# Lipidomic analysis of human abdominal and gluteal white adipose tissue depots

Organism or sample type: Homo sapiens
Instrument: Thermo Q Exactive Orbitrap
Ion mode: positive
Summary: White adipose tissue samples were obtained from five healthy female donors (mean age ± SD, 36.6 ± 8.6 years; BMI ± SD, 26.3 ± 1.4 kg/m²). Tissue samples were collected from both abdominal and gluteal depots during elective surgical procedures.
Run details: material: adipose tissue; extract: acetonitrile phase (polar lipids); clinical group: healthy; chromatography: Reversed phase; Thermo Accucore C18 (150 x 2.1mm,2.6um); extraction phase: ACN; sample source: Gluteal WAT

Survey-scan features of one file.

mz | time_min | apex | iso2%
674.7758 | 24.21 | 4.4e4 | -
635.8811 | 24.25 | 7.2e4 | -
450.3590 | 24.25 | 5.9e4 | -
684.6141 | 24.25 | 5.1e4 | -
774.2755 | 24.25 | 4.6e4 | -
264.9291 | 24.25 | 4.4e4 | -
402.3586 | 24.30 | 6.4e4 | -
885.7898 | 24.30 | 5.8e4 | -
837.7381 | 24.30 | 5.3e4 | -
269.1753 | 24.30 | 5.0e4 | -
880.8329 | 24.34 | 7.5e4 | -
726.6250 | 24.34 | 5.7e4 | -
450.8968 | 24.34 | 5.6e4 | -
372.1671 | 24.34 | 5.3e4 | -
696.5792 | 24.34 | 4.9e4 | -
280.2358 | 24.39 | 4.9e4 | -
461.3659 | 24.39 | 4.7e4 | -
633.8073 | 24.39 | 4.7e4 | -
303.2901 | 24.39 | 4.6e4 | -
905.7613 | 24.39 | 4.6e4 | -
701.2565 | 24.43 | 5.7e4 | -
852.7309 | 24.43 | 5.2e4 | -
908.7950 | 24.43 | 4.7e4 | -
415.2126 | 24.43 | 4.3e4 | -
566.5717 | 24.48 | 5.6e4 | -
794.7250 | 24.48 | 5.3e4 | -
408.9185 | 24.48 | 4.6e4 | -
625.8518 | 24.48 | 4.5e4 | -
761.2229 | 24.48 | 4.4e4 | -
874.7881 | 24.48 | 4.3e4 | -
687.4436 | 24.52 | 6.9e4 | -
328.2571 | 24.52 | 6.5e4 | -
476.3307 | 24.52 | 6.4e4 | -
307.1906 | 24.52 | 6.1e4 | -
810.7534 | 24.52 | 4.7e4 | -
820.7797 | 24.52 | 4.4e4 | -
325.2726 | 24.52 | 4.4e4 | -
627.2373 | 24.52 | 4.1e4 | -
436.8591 | 24.57 | 6.4e4 | -
565.8200 | 24.57 | 5.0e4 | -
363.1725 | 24.57 | 5.0e4 | -
260.9495 | 24.65 | 5.1e4 | -
699.5976 | 24.70 | 5.9e4 | -
774.2755 | 24.70 | 5.6e4 | -
675.4164 | 24.70 | 5.3e4 | -
341.2691 | 24.70 | 4.9e4 | -
550.4179 | 24.70 | 4.4e4 | -
528.9134 | 24.74 | 5.1e4 | -
300.2177 | 24.79 | 5.7e4 | -
833.2432 | 24.79 | 4.9e4 | -
553.3917 | 24.79 | 4.0e4 | -
615.5802 | 24.83 | 4.4e4 | -
356.3894 | 24.88 | 6.3e4 | -
357.2045 | 24.92 | 5.0e4 | -
476.3078 | 24.92 | 4.4e4 | -
460.2935 | 24.92 | 4.1e4 | -
315.1789 | 24.96 | 4.5e4 | -
299.1478 | 25.01 | 5.0e4 | -
311.2952 | 25.01 | 4.8e4 | -
409.3729 | 25.01 | 4.8e4 | -
761.2214 | 25.01 | 4.8e4 | -
657.5873 | 25.01 | 4.6e4 | -
409.2726 | 25.01 | 4.1e4 | -
427.2465 | 25.10 | 5.9e4 | -
263.1648 | 25.10 | 5.7e4 | -
585.4779 | 25.10 | 4.5e4 | -
894.8121 | 25.14 | 6.0e4 | -
296.2310 | 25.14 | 4.5e4 | -
312.2536 | 25.19 | 6.4e4 | -
489.8773 | 25.19 | 6.1e4 | -
390.3226 | 25.19 | 5.6e4 | -
328.2570 | 25.19 | 5.3e4 | -
627.2381 | 25.19 | 5.1e4 | -
558.5110 | 25.19 | 4.6e4 | -
548.3476 | 25.19 | 4.2e4 | -
770.8528 | 25.23 | 2.3e5 | -
291.8722 | 25.23 | 5.7e4 | -
450.8968 | 25.23 | 5.3e4 | -
396.9079 | 25.27 | 4.1e4 | -
392.9377 | 25.36 | 5.6e4 | -
432.9194 | 25.36 | 5.6e4 | -
344.2996 | 25.36 | 4.6e4 | -
888.7668 | 25.41 | 6.4e4 | -
896.7988 | 25.45 | 9.2e4 | -
845.8016 | 25.45 | 7.1e4 | -
830.8088 | 25.45 | 5.4e4 | -
625.8519 | 25.45 | 4.8e4 | -
838.8401 | 25.50 | 1.9e5 | -
657.5871 | 25.50 | 5.6e4 | -
356.2893 | 25.58 | 5.5e4 | -
908.7920 | 25.58 | 4.5e4 | -
413.2388 | 25.58 | 4.2e4 | -
767.7853 | 25.63 | 5.4e4 | -
267.2325 | 25.63 | 4.7e4 | -
531.4095 | 25.67 | 5.8e4 | -
633.8077 | 25.67 | 5.2e4 | -
460.2939 | 25.67 | 5.0e4 | -
794.7247 | 25.67 | 4.4e4 | -
567.8937 | 25.72 | 8.9e4 | -
270.3162 | 25.72 | 5.8e4 | -
476.3311 | 25.72 | 5.2e4 | -
372.1672 | 25.76 | 4.5e4 | -
542.9293 | 25.80 | 5.8e4 | -
964.7860 | 25.85 | 7.6e4 | -
528.9136 | 25.85 | 6.1e4 | -
281.2118 | 25.85 | 6.1e4 | -
643.8364 | 25.85 | 5.5e4 | -
271.1160 | 25.85 | 5.2e4 | -
532.8831 | 25.85 | 5.1e4 | -
509.3894 | 25.85 | 4.4e4 | -
450.8967 | 25.85 | 4.3e4 | -
357.2044 | 25.85 | 4.3e4 | -
464.9126 | 25.89 | 5.9e4 | -
726.6254 | 25.89 | 5.5e4 | -
288.9227 | 25.89 | 5.0e4 | -
328.2572 | 25.89 | 4.6e4 | -
325.2930 | 25.89 | 4.5e4 | -
660.2921 | 25.89 | 4.4e4 | -
504.3214 | 25.94 | 6.0e4 | -
326.3426 | 25.94 | 5.2e4 | -
582.8637 | 25.98 | 5.0e4 | -
460.9255 | 26.03 | 8.1e4 | -
675.4161 | 26.03 | 6.0e4 | -
633.8075 | 26.03 | 5.4e4 | -
336.2388 | 26.03 | 4.7e4 | -
886.7688 | 26.07 | 6.1e4 | -
820.7798 | 26.11 | 5.5e4 | -
261.1492 | 26.11 | 5.0e4 | -
531.4093 | 26.11 | 4.6e4 | -
294.2411 | 26.16 | 7.1e4 | -
852.7301 | 26.16 | 5.0e4 | -
894.8108 | 26.16 | 5.0e4 | -
390.3228 | 26.20 | 4.8e4 | -
418.3498 | 26.20 | 4.3e4 | -
703.8687 | 26.25 | 5.2e4 | -
326.2335 | 26.25 | 4.6e4 | -
601.5248 | 26.29 | 5.8e4 | -
391.3421 | 26.29 | 5.6e4 | -
311.2952 | 26.34 | 5.6e4 | -
476.3311 | 26.34 | 5.1e4 | -
406.9539 | 26.42 | 6.8e4 | -
908.7924 | 26.47 | 4.8e4 | -
298.2463 | 26.56 | 6.2e4 | -
481.2857 | 26.56 | 4.9e4 | -
820.7407 | 26.56 | 4.9e4 | -
280.2359 | 26.56 | 4.4e4 | -
502.4114 | 26.60 | 5.1e4 | -
341.2690 | 26.60 | 5.0e4 | -
269.1374 | 26.60 | 4.6e4 | -
767.7858 | 26.65 | 5.2e4 | -
726.6258 | 26.65 | 4.9e4 | -
347.3163 | 26.65 | 4.3e4 | -
349.2372 | 26.65 | 4.2e4 | -
413.2386 | 26.65 | 4.2e4 | -
879.7478 | 26.69 | 7.9e4 | -
577.5200 | 26.69 | 5.6e4 | -
296.2310 | 26.69 | 5.4e4 | -
708.5147 | 26.69 | 4.5e4 | -
317.3056 | 26.73 | 5.2e4 | -
338.3424 | 26.78 | 4.2e4 | -
304.2491 | 26.82 | 4.9e4 | -
329.1599 | 26.87 | 6.0e4 | -
687.4438 | 26.87 | 5.1e4 | -
277.1289 | 26.91 | 1.6e5 | -
593.5995 | 26.91 | 8.0e4 | -
566.5715 | 26.91 | 6.4e4 | -
550.5116 | 26.91 | 5.0e4 | -
699.5976 | 26.96 | 5.8e4 | -
328.2572 | 26.96 | 4.5e4 | -
282.2798 | 27.00 | 7.4e4 | -
407.2797 | 27.00 | 4.3e4 | -
351.2534 | 27.00 | 4.3e4 | -
300.2176 | 27.04 | 6.4e4 | -
311.1273 | 27.04 | 6.2e4 | -
356.2894 | 27.04 | 5.4e4 | -
648.4639 | 27.09 | 8.7e4 | -
638.3102 | 27.09 | 8.2e4 | -
874.7874 | 27.09 | 6.0e4 | -
613.1840 | 27.09 | 5.8e4 | -
834.2423 | 27.09 | 4.4e4 | -
551.2196 | 27.13 | 5.6e4 | -
532.3858 | 27.13 | 4.7e4 | -
464.9126 | 27.13 | 4.4e4 | -
273.1855 | 27.18 | 2.3e5 | -
332.9998 | 27.18 | 4.5e4 | -
272.2226 | 27.18 | 4.1e4 | -
475.4157 | 27.22 | 6.7e4 | -
657.5874 | 27.22 | 5.6e4 | -
252.2043 | 27.22 | 4.6e4 | -
284.9619 | 27.26 | 3.1e5 | -
550.2190 | 27.26 | 9.7e4 | -
554.4635 | 27.26 | 8.3e4 | -
497.8321 | 27.26 | 8.3e4 | -
846.4864 | 27.26 | 6.8e4 | -
325.2378 | 27.26 | 5.8e4 | -
281.8433 | 27.26 | 5.5e4 | -
797.7430 | 27.26 | 5.0e4 | -
291.8721 | 27.31 | 8.3e4 | -
334.8375 | 27.31 | 6.3e4 | -
855.7429 | 27.31 | 5.9e4 | -
460.9253 | 27.31 | 5.4e4 | -
409.3731 | 27.35 | 5.9e4 | -
296.2309 | 27.35 | 5.0e4 | -
281.2117 | 27.40 | 5.8e4 | -
264.8531 | 27.40 | 5.6e4 | -
266.8502 | 27.40 | 5.6e4 | -
874.5175 | 27.40 | 5.5e4 | -
907.7795 | 27.40 | 5.0e4 | -
341.2691 | 27.40 | 4.8e4 | -
726.6251 | 27.40 | 4.5e4 | -
331.0028 | 27.44 | 3.9e5 | -
450.8968 | 27.44 | 6.3e4 | -
460.7840 | 27.44 | 5.6e4 | -
271.1158 | 27.44 | 5.2e4 | -
487.8038 | 27.44 | 5.1e4 | -
459.3033 | 27.49 | 8.1e4 | -
263.1649 | 27.49 | 5.9e4 | -
774.2750 | 27.49 | 5.8e4 | -
267.2325 | 27.49 | 5.7e4 | -
415.1066 | 27.49 | 5.3e4 | -
274.1889 | 27.49 | 4.5e4 | -
427.8476 | 27.53 | 1.4e5 | -
601.5245 | 27.53 | 6.2e4 | -
351.2531 | 27.53 | 5.6e4 | -
300.2177 | 27.53 | 5.5e4 | -
283.8404 | 27.53 | 5.3e4 | -
419.3166 | 27.57 | 5.4e5 | -
303.2901 | 27.57 | 5.3e4 | -
407.2797 | 27.57 | 5.0e4 | -
454.8665 | 27.62 | 5.2e4 | -
252.2041 | 27.62 | 4.8e4 | -
332.9998 | 27.62 | 4.5e4 | -
417.8185 | 27.66 | 5.8e4 | -
485.8063 | 27.66 | 5.3e4 | -
894.8113 | 27.66 | 5.1e4 | -
390.7996 | 27.66 | 4.6e4 | -
627.2378 | 27.71 | 6.6e4 | -
399.3478 | 27.71 | 5.1e4 | -
344.2994 | 27.71 | 4.9e4 | -
879.8216 | 27.71 | 4.6e4 | -
330.0091 | 27.75 | 1.4e5 | -
257.1906 | 27.75 | 1.3e5 | -
820.7406 | 27.75 | 5.6e4 | -
504.3211 | 27.75 | 5.6e4 | -
460.2936 | 27.75 | 5.2e4 | -
461.3651 | 27.75 | 4.6e4 | -
270.2149 | 27.80 | 7.9e4 | -
392.7963 | 27.80 | 6.3e4 | -
419.8154 | 27.80 | 5.5e4 | -
402.8253 | 27.84 | 1.6e5 | -
388.3432 | 27.84 | 1.2e5 | -
359.8595 | 27.84 | 8.9e4 | -
665.4621 | 27.84 | 8.0e4 | -
613.1849 | 27.88 | 5.4e4 | -
476.3308 | 27.93 | 6.4e4 | -
312.2535 | 27.93 | 5.7e4 | -
261.1492 | 27.97 | 6.5e4 | -
276.8790 | 27.97 | 6.5e4 | -
528.7719 | 27.97 | 5.8e4 | -
761.2225 | 27.97 | 5.5e4 | -
367.2468 | 27.97 | 5.0e4 | -
546.9158 | 28.02 | 5.4e4 | -
383.3165 | 28.06 | 6.2e4 | -
833.2431 | 28.06 | 6.1e4 | -
480.3696 | 28.06 | 6.0e4 | -
347.3163 | 28.06 | 5.1e4 | -
400.8284 | 28.11 | 1.6e5 | -
468.8161 | 28.11 | 1.2e5 | -
301.9010 | 28.11 | 8.7e4 | -
687.2033 | 28.11 | 7.0e4 | -
361.8566 | 28.11 | 5.6e4 | -
908.7919 | 28.11 | 5.3e4 | -
415.2123 | 28.11 | 4.1e4 | -
344.8664 | 28.15 | 1.6e5 | -
422.3273 | 28.15 | 1.4e5 | -
270.2798 | 28.15 | 1.3e5 | -
495.8351 | 28.15 | 1.2e5 | -
255.1961 | 28.15 | 6.3e4 | -
615.4874 | 28.19 | 9.2e4 | -
263.0821 | 28.19 | 8.8e4 | -
660.2920 | 28.19 | 5.1e4 | -
425.3665 | 28.24 | 1.1e5 | -
371.1020 | 28.24 | 8.7e4 | -
325.2930 | 28.24 | 6.6e4 | -
417.8184 | 28.24 | 5.8e4 | -
332.8405 | 28.28 | 6.8e4 | -
808.7527 | 28.28 | 5.0e4 | -
411.1730 | 28.33 | 1.4e5 | -
604.7913 | 28.33 | 1.2e5 | -
279.1807 | 28.33 | 9.6e4 | -
585.4778 | 28.33 | 7.2e4 | -
391.3420 | 28.33 | 5.8e4 | -
336.2388 | 28.33 | 5.8e4 | -
837.7372 | 28.33 | 4.8e4 | -
456.3181 | 28.33 | 4.6e4 | -
252.9978 | 28.37 | 2.0e5 | -
674.7758 | 28.37 | 1.0e5 | -
326.3425 | 28.37 | 6.5e4 | -
324.2176 | 28.37 | 4.8e4 | -
415.1068 | 28.37 | 4.2e4 | -
674.4127 | 28.42 | 1.4e5 | -
414.8506 | 28.42 | 5.3e4 | -
699.5974 | 28.42 | 5.2e4 | -
696.5789 | 28.42 | 5.0e4 | -
613.1843 | 28.42 | 5.0e4 | -
413.2381 | 28.42 | 4.8e4 | -
369.8886 | 28.46 | 1.9e5 | -
259.1911 | 28.46 | 1.3e5 | -
328.2571 | 28.46 | 5.5e4 | -
313.0978 | 28.50 | 1.0e5 | -
274.8819 | 28.50 | 9.7e4 | -
464.3749 | 28.50 | 6.8e4 | -
645.4991 | 28.50 | 4.9e4 | -
381.3417 | 28.50 | 4.7e4 | -
464.8954 | 28.55 | 5.6e4 | -
267.2324 | 28.55 | 5.1e4 | -
606.7884 | 28.59 | 1.1e5 | -
310.2381 | 28.64 | 5.6e4 | -
536.8038 | 28.68 | 1.2e5 | -
269.1371 | 28.68 | 6.1e4 | -
502.4114 | 28.68 | 6.1e4 | -
659.5147 | 28.72 | 6.3e4 | -
627.2376 | 28.72 | 5.7e4 | -
410.9407 | 28.72 | 4.7e4 | -
280.1631 | 28.77 | 2.5e5 | -
265.2169 | 28.77 | 1.2e5 | -
563.8229 | 28.77 | 1.2e5 | -
265.1805 | 28.77 | 1.1e5 | -
291.1950 | 28.77 | 7.7e4 | -
601.4724 | 28.77 | 6.4e4 | -
774.2741 | 28.77 | 5.3e4 | -
436.8594 | 28.77 | 5.2e4 | -
614.5736 | 28.77 | 4.5e4 | -
447.2795 | 28.81 | 3.0e5 | -
433.3323 | 28.81 | 1.3e5 | -
470.8130 | 28.81 | 1.3e5 | -
263.2376 | 28.81 | 9.2e4 | -
460.2935 | 28.81 | 5.6e4 | -
268.1995 | 28.86 | 9.7e4 | -
808.7534 | 28.86 | 6.1e4 | -
283.1527 | 28.86 | 5.4e4 | -
357.2043 | 28.86 | 5.3e4 | -
571.4618 | 28.90 | 1.1e5 | -
557.4464 | 28.90 | 9.1e4 | -
341.0943 | 28.90 | 7.0e4 | -
853.7310 | 28.90 | 5.9e4 | -
281.2118 | 28.90 | 5.9e4 | -
852.7314 | 28.90 | 5.8e4 | -
855.7431 | 28.90 | 5.3e4 | -
908.7932 | 28.90 | 4.7e4 | -
450.3588 | 28.95 | 7.4e4 | -
531.4094 | 28.95 | 7.1e4 | -
698.5943 | 28.95 | 7.1e4 | -
566.5715 | 28.95 | 5.7e4 | -
657.5872 | 28.95 | 5.6e4 | -
295.1525 | 28.95 | 4.5e4 | -
314.1475 | 28.99 | 2.3e5 | -
273.2624 | 28.99 | 1.2e5 | -
252.0507 | 28.99 | 9.5e4 | -
672.5270 | 28.99 | 7.3e4 | -
504.3212 | 28.99 | 6.0e4 | -
358.2012 | 28.99 | 5.9e4 | -
329.1597 | 28.99 | 5.7e4 | -
646.3814 | 29.03 | 3.1e5 | -
429.8444 | 29.03 | 9.9e4 | -
337.2166 | 29.03 | 8.2e4 | -
408.9176 | 29.08 | 5.2e4 | -
402.3585 | 29.08 | 4.9e4 | -
469.3302 | 29.12 | 2.7e5 | -
381.2257 | 29.12 | 9.5e4 | -
559.5180 | 29.12 | 6.3e4 | -
296.2308 | 29.12 | 5.9e4 | -
409.3729 | 29.12 | 5.8e4 | -
523.4734 | 29.12 | 5.2e4 | -
286.9589 | 29.17 | 2.8e5 | -
537.3961 | 29.17 | 5.9e4 | -
405.2646 | 29.17 | 5.1e4 | -
313.1628 | 29.21 | 5.1e4 | -
347.3162 | 29.21 | 4.6e4 | -
631.8104 | 29.25 | 1.0e5 | -
470.3339 | 29.25 | 9.1e4 | -
298.2027 | 29.25 | 5.5e4 | -
336.3114 | 29.30 | 1.1e5 | -
625.8515 | 29.30 | 6.5e4 | -
660.2923 | 29.30 | 5.8e4 | -
312.2534 | 29.30 | 5.0e4 | -
683.6028 | 29.30 | 4.9e4 | -
740.7662 | 29.34 | 9.3e4 | -
286.9078 | 29.34 | 8.1e4 | -
913.7873 | 29.34 | 6.5e4 | -
326.3426 | 29.34 | 6.0e4 | -
325.2006 | 29.34 | 5.6e4 | -
367.2469 | 29.39 | 6.2e4 | -
464.3746 | 29.39 | 5.2e4 | -
761.2223 | 29.43 | 6.0e4 | -
476.3306 | 29.43 | 5.3e4 | -
460.3645 | 29.48 | 1.1e5 | -
476.9050 | 29.48 | 5.7e4 | -
699.5976 | 29.48 | 5.5e4 | -
1022.7434 | 29.48 | 4.6e4 | -
